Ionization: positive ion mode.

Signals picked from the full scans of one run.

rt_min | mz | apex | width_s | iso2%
2.99 | 186.959 | 3.4e1 | 5 | -
3.00 | 112.016 | 1.3e1 | 10 | -
3.04 | 111.985 | 1.9e1 | 9 | -
3.04 | 156.965 | 1.3e1 | 4 | -
3.07 | 206.047 | 2.0e1 | 3 | -
3.08 | 197.999 | 3.4e1 | 3 | -
3.09 | 114.971 | 1.9e1 | 11 | -
3.10 | 157.995 | 1.3e1 | 3 | -
3.11 | 229.154 | 6.2e1 | 7 | -
3.11 | 332.224 | 1.5e1 | 3 | -
3.15 | 111.018 | 3.1e1 | 24 | -
3.20 | 206.103 | 5.1e1 | 3 | -
3.20 | 229.157 | 2.7e1 | 5 | -
3.22 | 484.060 | 2.8e1 | 4 | -
3.22 | 165.056 | 1.4e1 | 3 | -
3.23 | 406.136 | 4.9e1 | 3 | -
3.23 | 443.035 | 1.6e1 | 3 | -
3.23 | 100.510 | 1.3e1 | 5 | -
3.24 | 787.189 | 2.5e1 | 3 | -
3.24 | 145.934 | 1.8e1 | 4 | -
3.24 | 166.086 | 1.3e1 | 8 | -
3.26 | 115.073 | 2.0e1 | 3 | -
3.26 | 117.932 | 1.3e1 | 4 | -
3.29 | 494.164 | 1.7e1 | 3 | -
3.31 | 338.089 | 6.0e1 | 4 | -
3.31 | 141.959 | 5.1e1 | 48 | -
3.31 | 112.962 | 1.7e1 | 8 | -
3.32 | 171.064 | 3.5e1 | 3 | -
3.32 | 169.050 | 2.0e1 | 3 | -
3.35 | 158.003 | 1.5e1 | 6 | -
3.36 | 605.163 | 1.5e1 | 4 | -
3.37 | 145.929 | 1.6e1 | 7 | -
3.38 | 114.967 | 1.5e1 | 5 | -
3.39 | 599.160 | 5.0e1 | 3 | -
3.40 | 112.014 | 1.5e1 | 13 | -
3.41 | 743.181 | 1.3e1 | 4 | -
3.46 | 111.017 | 3.2e1 | 7 | -
3.48 | 128.952 | 6.2e1 | 59 | -
3.48 | 145.929 | 1.7e1 | 4 | -
3.49 | 115.964 | 2.1e1 | 7 | -
3.49 | 159.964 | 1.6e1 | 4 | -
3.51 | 114.968 | 1.3e1 | 4 | -
3.52 | 111.981 | 2.1e1 | 16 | -
3.52 | 112.955 | 1.6e1 | 2 | -
3.52 | 171.989 | 1.3e1 | 5 | -
3.53 | 433.227 | 1.8e1 | 4 | -
3.54 | 457.107 | 3.5e1 | 5 | -
3.54 | 703.194 | 2.1e1 | 3 | -
3.55 | 127.076 | 5.6e1 | 3 | -
3.55 | 594.802 | 1.9e1 | 3 | -
3.56 | 342.174 | 4.7e1 | 3 | -
3.57 | 145.931 | 1.6e1 | 9 | -
3.59 | 1214.215 | 4.7e1 | 3 | -
3.60 | 603.127 | 6.5e1 | 3 | -
3.60 | 634.057 | 6.2e1 | 3 | -
3.60 | 564.141 | 4.2e1 | 3 | -
3.60 | 597.139 | 2.5e1 | 4 | -
3.60 | 1183.270 | 2.0e1 | 2 | -
3.60 | 600.101 | 1.6e1 | 3 | -
3.62 | 436.174 | 5.1e1 | 6 | -
3.62 | 693.078 | 3.7e1 | 3 | -
3.62 | 112.014 | 1.5e1 | 5 | -
3.63 | 186.954 | 4.0e1 | 9 | -
3.64 | 114.971 | 1.8e1 | 8 | -
3.66 | 727.188 | 2.6e1 | 6 | -
3.66 | 444.206 | 2.5e1 | 4 | -
3.68 | 293.118 | 4.6e1 | 4 | -
3.69 | 112.015 | 1.9e1 | 6 | -
3.69 | 171.990 | 1.3e1 | 5 | -
3.70 | 186.958 | 4.4e1 | 18 | -
3.70 | 147.041 | 3.6e1 | 4 | -
3.70 | 280.083 | 2.5e1 | 2 | -
3.70 | 111.979 | 1.9e1 | 4 | -
3.70 | 406.168 | 4.3e1 | 4 | -
3.70 | 115.966 | 2.1e1 | 18 | -
3.72 | 130.966 | 7.0e1 | 17 | -
3.72 | 743.183 | 4.2e1 | 5 | -
3.72 | 243.053 | 3.3e1 | 5 | -
3.75 | 128.953 | 5.9e1 | 27 | -
3.77 | 265.158 | 6.9e1 | 2 | -
3.79 | 597.151 | 7.1e1 | 6 | -
3.80 | 1216.211 | 6.7e1 | 3 | -
3.80 | 681.076 | 6.5e1 | 4 | -
3.80 | 609.102 | 5.0e1 | 6 | -
3.80 | 581.712 | 4.9e1 | 3 | -
3.80 | 1795.339 | 4.1e1 | 3 | -
3.80 | 724.048 | 3.6e1 | 4 | -
3.80 | 925.130 | 2.8e1 | 2 | -
3.81 | 608.610 | 5.2e1 | 4 | -
3.81 | 683.075 | 2.7e1 | 3 | -
3.81 | 925.637 | 1.3e1 | 5 | -
3.82 | 177.056 | 1.9e1 | 5 | -
3.84 | 727.198 | 5.0e1 | 3 | -
3.84 | 339.052 | 1.6e1 | 6 | -
3.85 | 619.107 | 1.9e1 | 6 | -
3.86 | 634.560 | 2.4e1 | 6 | -
3.86 | 154.992 | 1.6e1 | 4 | -
3.86 | 1215.194 | 3.7e1 | 4 | -
3.86 | 604.130 | 2.9e1 | 8 | -
3.86 | 410.182 | 2.1e1 | 5 | -
